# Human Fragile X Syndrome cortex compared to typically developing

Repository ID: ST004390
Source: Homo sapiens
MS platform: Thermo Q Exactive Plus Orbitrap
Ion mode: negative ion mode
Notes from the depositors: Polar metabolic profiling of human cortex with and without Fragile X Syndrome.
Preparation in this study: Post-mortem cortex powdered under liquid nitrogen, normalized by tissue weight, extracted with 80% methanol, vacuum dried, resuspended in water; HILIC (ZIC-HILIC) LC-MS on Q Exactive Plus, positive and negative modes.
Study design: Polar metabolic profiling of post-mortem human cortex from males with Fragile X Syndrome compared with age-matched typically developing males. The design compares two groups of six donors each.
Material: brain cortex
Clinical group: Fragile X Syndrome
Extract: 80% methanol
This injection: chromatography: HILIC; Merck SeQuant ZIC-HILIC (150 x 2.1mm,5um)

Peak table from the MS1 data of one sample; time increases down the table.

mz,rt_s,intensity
131.035,957,7.8e4
121.051,957,6.6e4
175.062,957,5.7e4
107.024,957,4.4e4
147.067,957,4.1e4
160.051,957,3.8e4
172.062,957,3.7e4
93.008,957,3.5e4
194.914,957,3.1e4
115.003,957,2.9e4
94.992,960,2.5e5
194.914,969,3.5e4
94.992,970,2.9e5
174.040,972,5.7e4
194.896,972,3.4e4
150.066,972,3.4e4
131.035,972,3.1e4
88.039,976,2.0e5
131.035,978,1.2e5
148.051,978,1.1e5
118.040,978,7.6e4
149.046,978,4.4e4
147.067,978,4.4e4
189.077,978,4.2e4
107.043,978,4.1e4
175.062,978,4.0e4
160.051,978,3.9e4
186.078,978,3.2e4
194.895,981,3.7e4
88.039,984,2.8e5
94.992,985,3.0e5
